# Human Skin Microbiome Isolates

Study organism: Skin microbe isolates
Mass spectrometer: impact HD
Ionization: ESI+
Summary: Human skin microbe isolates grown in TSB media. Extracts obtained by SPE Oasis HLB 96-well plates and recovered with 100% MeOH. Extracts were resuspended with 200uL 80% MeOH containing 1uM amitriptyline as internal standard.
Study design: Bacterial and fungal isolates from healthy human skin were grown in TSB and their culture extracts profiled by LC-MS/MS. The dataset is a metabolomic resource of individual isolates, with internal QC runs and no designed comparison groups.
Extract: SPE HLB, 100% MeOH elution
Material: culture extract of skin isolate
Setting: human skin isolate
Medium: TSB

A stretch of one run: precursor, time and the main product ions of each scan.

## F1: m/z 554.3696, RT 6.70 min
# strong
554.3693
# medium
551.6293
# weak
235.1162,283.2507,333.1732,550.6254,551.3389,552.3021,552.5608,552.6324

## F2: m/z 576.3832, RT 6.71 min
# strong
576.3832
# weak
209.0600,517.4459,519.2536,573.2954,573.3820,573.4463,574.4529

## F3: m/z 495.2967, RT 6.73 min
# strong
495.2976
# weak
441.2130,493.2352

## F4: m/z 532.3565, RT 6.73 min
# strong
532.3560
# medium
495.2956
# weak
158.9424,361.1873,363.1631,473.3074,473.3450,496.3026,529.3743,529.4203

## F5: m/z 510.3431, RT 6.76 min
# strong
256.2509,283.2494,510.3409
# medium
109.0776,177.0682,257.2523,284.2535,311.2904,508.2560
# weak
123.0607

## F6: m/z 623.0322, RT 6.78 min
# strong
477.9846,540.0038,623.0317
# medium
331.9450,393.9644,413.9711,415.9680,455.9827,475.9903,558.0149

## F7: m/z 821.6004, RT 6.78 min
# strong
821.6025
# weak
221.1014,523.4747,685.4319

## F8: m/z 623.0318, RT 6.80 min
# strong
477.9853,540.0040,623.0318
# medium
331.9441,393.9633,413.9712,415.9667,455.9830,475.9897,558.0146

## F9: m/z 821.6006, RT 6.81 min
# strong
821.6022
# weak
226.9392,523.4695,524.4779,685.4380,819.5698

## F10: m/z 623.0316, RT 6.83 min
# strong
477.9860,540.0040,558.0151,623.0320
# medium
331.9443,393.9642,413.9710,415.9668,455.9841,475.9896

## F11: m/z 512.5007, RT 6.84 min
# strong
256.2509,283.2519,512.4985
# medium
228.2178,257.2533,284.2566,509.3127,510.3166
# weak
123.0171,311.2844

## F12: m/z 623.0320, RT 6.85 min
# strong
477.9850,540.0038,558.0143,623.0319
# medium
331.9433,393.9638,413.9712,415.9675,455.9821,475.9897

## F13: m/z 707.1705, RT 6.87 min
# strong
707.1703
# medium
194.9845
# weak
225.0435,287.1850,301.0455,357.0622,495.2611,551.3337,607.3880,663.4540

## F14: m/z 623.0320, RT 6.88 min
# strong
477.9851,540.0037,558.0139,623.0313
# medium
331.9450,393.9644,413.9721,415.9675,455.9828,475.9907

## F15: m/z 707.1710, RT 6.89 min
# strong
707.1680
# medium
194.9843,607.3891
# weak
286.9959,299.0522,355.0622,356.0624,495.2592,551.3271,663.4550

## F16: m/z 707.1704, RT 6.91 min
# strong
707.1702
# medium
607.3940
# weak
194.9867,355.0575,357.0576,495.2576,537.4891,551.3318,552.3267,663.4509

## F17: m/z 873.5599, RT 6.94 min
# strong
299.2468,573.2186,873.5585
# medium
274.9562,300.2505,574.2214,871.4733
# weak
256.9432,555.2074,617.3151

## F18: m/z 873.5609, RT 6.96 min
# strong
873.5612
# medium
274.9572,299.2473,573.2181,574.2224,617.3160
# weak
300.2527,618.3129,659.3617,871.4752

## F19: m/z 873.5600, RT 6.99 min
# strong
299.2466,873.5590
# medium
274.9573,300.2516,573.2203,574.2214,617.3153
# weak
555.2095,659.3604,871.4803

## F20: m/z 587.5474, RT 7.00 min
# strong
587.5482
# weak
184.8716,237.0975,325.1154,441.2885,475.9980,519.2590,558.0128,585.4357,585.4800

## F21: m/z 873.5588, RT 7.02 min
# strong
573.2204,873.5592
# medium
274.9570,299.2470,300.2520,574.2214,871.4719
# weak
555.2142,617.3126,618.3168

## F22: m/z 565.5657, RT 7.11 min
# strong
282.2684,310.3002
# medium
265.1664,281.2839,283.2703,299.2976,309.3169,311.3001,327.3294,563.4249

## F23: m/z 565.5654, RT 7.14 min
# strong
282.2671,310.3005
# medium
281.2853,283.2713,299.2957,309.3145,311.3021,327.3271,563.4282
# weak
312.3112

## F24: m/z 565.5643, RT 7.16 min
# strong
282.2682,310.3006
# medium
281.2831,283.2710,299.2946,309.3164,311.3023,327.3267
# weak
284.2835,312.3145

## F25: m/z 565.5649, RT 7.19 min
# strong
282.2675,310.3008
# medium
281.2832,283.2707,299.2959,309.3167,311.3038,327.3267,563.4269
# weak
312.3102

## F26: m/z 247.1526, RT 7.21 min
# strong
124.0636
# medium
107.0359,148.0656,165.0943
# weak
83.0334,120.0570,125.0654

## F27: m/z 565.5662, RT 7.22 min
# strong
282.2674,310.2994
# medium
281.2837,283.2704,299.2953,309.3161,311.3028,327.3282,563.4254
# weak
265.1649

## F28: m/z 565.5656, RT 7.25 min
# strong
282.2673,310.3000
# medium
281.2837,283.2707,299.2936,309.3160,311.3020,327.3272,563.4279
# weak
265.1650

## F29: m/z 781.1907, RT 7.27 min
# strong
116.1195,781.1885
# medium
105.0458,551.3289
# weak
117.1225,122.0722,124.0641,300.0533,357.0657,495.2650

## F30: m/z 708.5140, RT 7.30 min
# strong
495.2613,551.3252,552.3307,607.3878,608.3947,663.4546,664.4586
# medium
439.1977,496.2664,609.4001

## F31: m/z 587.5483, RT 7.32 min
# strong
587.5472
# weak
90.9509,293.1985,310.3090,519.2600,520.2593,558.0200,584.4705,585.4789

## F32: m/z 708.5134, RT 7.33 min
# strong
495.2605,496.2651,551.3256,552.3303,607.3900,608.3934,663.4551
# medium
439.2012,664.4561,705.4988

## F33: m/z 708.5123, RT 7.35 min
# strong
495.2622,496.2658,551.3284,552.3296,607.3923,608.3931,663.4513,664.4593
# medium
439.2011,609.3943

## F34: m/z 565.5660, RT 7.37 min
# strong
282.2679,310.3001
# medium
281.2819,283.2691,299.2963,309.3156,311.3035,327.3263
# weak
284.2809,300.2988

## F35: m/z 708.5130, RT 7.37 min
# strong
495.2635,551.3275,607.3904,608.3946,663.4556
# medium
439.1984,496.2663,552.3260,664.4601,705.3784

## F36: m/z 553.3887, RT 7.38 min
# strong
550.6271,551.6301
# medium
313.1705,553.3839
# weak
123.0171,158.9457,298.3378,314.1756,551.2779,551.3478

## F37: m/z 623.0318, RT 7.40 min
# strong
477.9866,540.0039,558.0167,623.0325
# medium
331.9463,393.9633,413.9717,415.9663,455.9842,475.9899

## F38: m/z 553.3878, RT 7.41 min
# strong
550.6267,551.6306
# medium
313.1719
# weak
263.1885,298.3348,314.1749,551.2742,551.3563,553.3848

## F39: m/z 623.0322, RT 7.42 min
# strong
477.9838,540.0038,623.0321
# medium
331.9452,393.9655,413.9720,415.9657,455.9828,475.9881,558.0168

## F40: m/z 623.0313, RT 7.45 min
# strong
477.9846,540.0035,558.0159,623.0316
# medium
331.9463,393.9644,413.9693,415.9667,455.9813,475.9902

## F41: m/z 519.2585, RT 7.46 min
# strong
519.2598
# weak
90.9499,181.0645,349.1535,517.3641,517.4557

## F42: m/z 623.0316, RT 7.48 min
# strong
477.9849,540.0035,558.0146,623.0312
# medium
331.9457,393.9654,413.9725,415.9673,455.9829,475.9907

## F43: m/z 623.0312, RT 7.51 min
# strong
477.9862,540.0040,623.0320
# medium
331.9444,393.9649,413.9713,415.9659,455.9819,475.9909,558.0156

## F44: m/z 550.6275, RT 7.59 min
# strong
550.6279
# weak
90.9504,107.9431,123.0164,158.9431,221.0993,298.2632,298.3357,313.1713,381.1787

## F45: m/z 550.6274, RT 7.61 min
# strong
550.6265
# weak
158.9412,226.9338,237.0967,298.3347,377.1518,547.2941,547.4779,548.3508

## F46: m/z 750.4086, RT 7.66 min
# strong
709.3828,710.3868,711.3827
# medium
712.3885
# weak
88.0863,198.9589,680.4261,685.4410,713.3929,747.5535

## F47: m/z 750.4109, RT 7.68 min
# strong
709.3820,710.3869,711.3842
# medium
712.3848
# weak
88.0844,226.9374,240.9512,654.4255,685.4365,686.4413

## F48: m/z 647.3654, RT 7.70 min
# strong
647.3638
# weak
158.9430,237.0951,347.1724,441.2996,579.4550,644.3643,645.3357,645.4891,645.5422

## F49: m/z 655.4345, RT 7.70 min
# strong
460.2894,655.4333
# medium
287.1880,445.2675,446.2672,461.2944,495.4415,519.2547
# weak
462.3006,653.3899

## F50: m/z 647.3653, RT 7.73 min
# strong
647.3644
# weak
90.9493,158.9436,291.0992,347.1775,441.2852,442.2995,644.5330,645.3281,645.4996

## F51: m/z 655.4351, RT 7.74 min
# strong
445.2660,460.2894,461.2953,655.4328
# medium
446.2724,519.2585,521.4217
# weak
163.9869,417.2393,495.4313

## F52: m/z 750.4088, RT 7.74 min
# strong
709.3818,710.3833,711.3817
# medium
712.3881
# weak
88.0859,158.9445,226.9353,240.9522,685.4469,713.3804

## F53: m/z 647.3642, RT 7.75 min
# strong
647.3636
# weak
172.9622,226.9358,441.2884,608.4241,609.4247,644.5438,644.6015,645.4183,645.4962

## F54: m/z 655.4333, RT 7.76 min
# strong
445.2690,460.2903,461.2939,655.4336
# medium
446.2711,519.2596,520.2606
# weak
132.9633,163.9868,478.2982

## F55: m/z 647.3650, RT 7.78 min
# strong
647.3636
# medium
608.4175
# weak
147.0980,158.9445,240.9504,291.1034,347.1622,441.2828,609.4226,645.5508

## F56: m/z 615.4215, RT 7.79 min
# strong
547.4308,548.4337
# medium
90.9492,549.4423,613.4434,613.5062,613.5555
# weak
216.9082,226.9358,615.4135

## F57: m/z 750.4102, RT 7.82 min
# strong
709.3823,710.3872,711.3812
# medium
712.3853
# weak
88.0847,158.9453,226.9358,685.4314,693.3503,713.3871

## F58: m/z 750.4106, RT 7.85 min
# strong
709.3813,710.3853,711.3811
# medium
712.3816
# weak
88.0856,713.3860,750.4041

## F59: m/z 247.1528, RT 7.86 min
# strong
124.0640,148.0661
# medium
107.0358,165.0939
# weak
83.0316,125.0647

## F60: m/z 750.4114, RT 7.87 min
# strong
709.3824,710.3857,711.3822
# medium
712.3839
# weak
88.0855,226.9379,685.4385,693.3474,713.3817,750.4182

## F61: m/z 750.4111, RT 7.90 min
# strong
709.3828,710.3860,711.3829
# medium
712.3850
# weak
88.0856,685.4404,693.3514,713.3930

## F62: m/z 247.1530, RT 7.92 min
# strong
124.0633
# medium
107.0353,148.0668,165.0946
# weak
83.0330,125.0667,149.0704,189.0976

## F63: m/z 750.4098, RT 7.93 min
# strong
709.3819,710.3839,711.3832
# medium
712.3869
# weak
88.0857,685.4386,693.3535,695.3460,713.3846,750.4100

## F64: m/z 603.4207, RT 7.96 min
# strong
535.4319,536.4366
# medium
90.9496,158.9453,519.2573,601.4656,601.5199
# weak
537.4370,545.3768,600.5436

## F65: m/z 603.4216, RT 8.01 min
# strong
535.4301,601.5275
# medium
90.9516,158.9423,226.9342,519.2634,536.4328,537.4320,600.5327,601.4217

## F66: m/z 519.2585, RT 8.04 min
# strong
519.2602
# medium
517.3742
# weak
90.9496,132.9658,158.9458,181.0656,516.3724,516.4368,517.2980

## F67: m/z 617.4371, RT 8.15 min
# strong
549.4472,550.4481,615.5789
# medium
90.9500,393.9656,477.9897,540.0031,558.0145,615.5156
# weak
614.5735

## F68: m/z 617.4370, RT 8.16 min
# strong
549.4484,550.4506
# medium
393.9658,413.9654,455.9767,477.9856,540.0040,558.0161,615.5771
# weak
614.5604

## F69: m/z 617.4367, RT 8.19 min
# strong
549.4483,550.4498,615.5782
# medium
455.9814,475.9949,477.9852,540.0040
# weak
90.9502,393.9652,558.0093

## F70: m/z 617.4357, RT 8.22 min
# strong
549.4460,550.4519
# medium
271.2136,477.9793,540.0045,551.4530,614.5643,615.5784
# weak
393.9658,558.0136

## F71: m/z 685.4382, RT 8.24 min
# strong
685.4378
# weak
549.4467

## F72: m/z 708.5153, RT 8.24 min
# strong
495.2621,551.3270,552.3308,607.3932,608.3953,663.4540
# medium
439.2037,496.2665,575.4598,664.4562

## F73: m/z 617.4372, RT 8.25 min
# strong
549.4480,550.4506
# medium
90.9506,477.9865,540.0052,558.0184,615.5768
# weak
413.9718,475.9962,551.4545

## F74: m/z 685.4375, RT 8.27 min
# strong
685.4372

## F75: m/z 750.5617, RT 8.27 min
# strong
88.0852,685.4369
# medium
686.4407
# weak
86.0700,89.0889,158.9430,226.9374,575.4613,687.4416,709.3766

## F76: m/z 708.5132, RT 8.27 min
# strong
495.2624,551.3266,552.3315,607.3903,608.3928,663.4558
# medium
439.1986,496.2678,609.3989,664.4570

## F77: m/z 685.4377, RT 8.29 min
# strong
685.4370

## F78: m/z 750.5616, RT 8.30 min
# strong
88.0851,685.4373
# medium
686.4423
# weak
89.0873,158.9431,226.9356,575.4653,687.4437

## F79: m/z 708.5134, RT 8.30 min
# strong
495.2632,551.3259,552.3291,607.3912,608.3912,663.4539
# medium
439.2002,496.2671,664.4578
# weak
440.2031

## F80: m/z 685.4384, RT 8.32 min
# strong
685.4383

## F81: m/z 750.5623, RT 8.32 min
# strong
88.0851,685.4382,686.4415
# weak
89.0893,687.4474

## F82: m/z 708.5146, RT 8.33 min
# strong
495.2645,496.2661,551.3267,552.3310,607.3914,608.3936,663.4559
# medium
439.1973,609.3986,664.4576

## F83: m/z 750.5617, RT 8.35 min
# strong
88.0852,685.4362
# medium
686.4398
# weak
89.0871,687.4432,703.4503,709.3861

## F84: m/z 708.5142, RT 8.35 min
# strong
495.2635,496.2691,551.3279,552.3308,607.3912,608.3940,663.4554
# medium
439.2001,609.3983,664.4586

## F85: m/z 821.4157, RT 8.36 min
# strong
685.4383,686.4402
# medium
687.4461
# weak
158.1718,688.4435,703.4507

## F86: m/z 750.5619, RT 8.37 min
# strong
88.0853,685.4382
# medium
686.4417
# weak
89.0887,158.9446,687.4457

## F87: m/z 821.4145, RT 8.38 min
# strong
685.4374,686.4404
# medium
687.4441

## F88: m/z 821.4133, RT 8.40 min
# strong
685.4360,686.4400
# medium
687.4424
# weak
688.4451

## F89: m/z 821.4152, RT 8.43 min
# strong
685.4366,686.4396
# medium
687.4437
# weak
688.4451

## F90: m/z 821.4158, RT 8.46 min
# strong
685.4377,686.4412
# medium
687.4446

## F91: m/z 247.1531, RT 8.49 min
# strong
124.0639
# medium
148.0658,165.0936
# weak
83.0341,107.0368,125.0681,176.9970

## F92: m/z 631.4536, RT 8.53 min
# strong
563.4639,564.4660
# medium
90.9492,158.9444,226.9347,629.5551
# weak
107.9423,240.9557,281.1162,629.3743

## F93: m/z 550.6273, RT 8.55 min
# strong
550.6262
# weak
158.9445,172.9590,193.0679,212.9917,214.9501,223.0758,298.3377,547.3431,548.3326

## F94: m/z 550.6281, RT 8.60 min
# strong
550.6255
# weak
90.9483,123.0204,197.0629,200.9376,207.9427,237.0921,295.1434,298.3314,547.3503

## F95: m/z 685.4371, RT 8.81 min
# strong
685.4365
# weak
226.9376

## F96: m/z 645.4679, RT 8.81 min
# strong
577.4786,578.4832
# medium
90.9497,158.9456,172.9589,226.9350,240.9510,283.2524,643.5955
# weak
200.9360

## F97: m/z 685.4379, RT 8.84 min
# strong
685.4376

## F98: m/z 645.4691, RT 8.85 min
# strong
577.4767,578.4824
# medium
226.9364,240.9489,579.4840,642.5916
# weak
172.9594,235.1176,643.5458,643.6084

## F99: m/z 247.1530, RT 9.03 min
# strong
124.0638
# medium
148.0658,165.0948
# weak
83.0325,107.0361,125.0686,149.0661

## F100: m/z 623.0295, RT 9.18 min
# strong
477.9854,540.0020,558.0135,623.0345
# medium
200.9353,331.9454,393.9654,413.9734,455.9820,475.9872

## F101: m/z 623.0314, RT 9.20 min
# strong
477.9841,540.0034,623.0310
# medium
200.9359,351.9528,393.9646,413.9713,415.9638,475.9900,558.0143

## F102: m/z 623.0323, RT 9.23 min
# strong
477.9866,540.0052,623.0303
# medium
200.9362,393.9631,413.9710,415.9669,455.9833,475.9907,558.0170

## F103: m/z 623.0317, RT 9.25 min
# strong
477.9849,540.0031,623.0305
# medium
200.9347,393.9633,413.9706,415.9656,455.9829,475.9906,558.0127

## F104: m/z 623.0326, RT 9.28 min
# strong
477.9854,540.0046,623.0311
# medium
331.9454,393.9636,413.9720,415.9683,455.9850,475.9899,558.0152

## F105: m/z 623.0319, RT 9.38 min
# strong
477.9854,540.0034,558.0157,623.0319
# medium
351.9512,393.9635,413.9715,415.9669,455.9832,475.9894

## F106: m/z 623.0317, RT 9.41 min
# strong
477.9851,540.0035,558.0157,623.0315
# medium
331.9449,393.9644,413.9707,415.9661,455.9831,475.9897

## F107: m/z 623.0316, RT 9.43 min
# strong
477.9850,540.0043,558.0148,623.0314
# medium
331.9441,393.9639,413.9701,415.9665,455.9829,475.9889

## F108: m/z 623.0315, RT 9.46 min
# strong
477.9852,540.0041,558.0154,623.0311
# medium
331.9440,393.9638,413.9702,415.9657,455.9825,475.9902

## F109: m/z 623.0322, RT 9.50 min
# strong
477.9849,540.0038,623.0316
# medium
331.9442,393.9639,413.9704,415.9671,455.9826,475.9897,558.0143

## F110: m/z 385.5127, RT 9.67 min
# strong
130.9800,164.9644,319.0392
# medium
148.9906,176.9875,186.9306,191.0047,301.0299,321.0389,337.0552

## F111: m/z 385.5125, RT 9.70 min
# strong
319.0404,337.0514
# medium
130.9793,148.9907,164.9651,194.9993,209.0168,301.0306,305.0226,321.0370

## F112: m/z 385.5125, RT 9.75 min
# strong
148.9912,164.9653,319.0421
# medium
116.9402,130.9778,166.9645,176.9891,320.0462,321.0346,337.0524

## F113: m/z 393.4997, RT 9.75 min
# strong
130.9795,148.9928,164.9668,166.9632,167.0064,184.9331,303.1180,317.0498,329.0696,331.1052

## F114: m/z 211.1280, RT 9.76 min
# strong
70.0354,98.0340,114.0670,138.1054,154.0543,183.1312,211.1290
# medium
86.0690,90.8765,149.9241

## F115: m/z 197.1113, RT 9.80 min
# strong
72.9082,132.9360,150.9481,154.0531
# medium
70.0362,98.0343,98.9490,124.0901,142.9327,169.1138

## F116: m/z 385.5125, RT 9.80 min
# strong
164.9651,319.0423,321.0384
# medium
130.9794,148.9916,166.9637,209.0167,301.0304,337.0485,343.0872

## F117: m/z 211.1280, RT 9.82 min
# strong
70.0361,98.0345,114.0673,138.1060,154.0538,211.1271
# medium
86.0691,127.0633,155.1348,183.1302

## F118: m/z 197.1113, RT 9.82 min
# strong
132.9359,150.9478,154.0532
# medium
70.0362,72.9082,98.0336,98.9496,124.0886,142.9327,155.9541
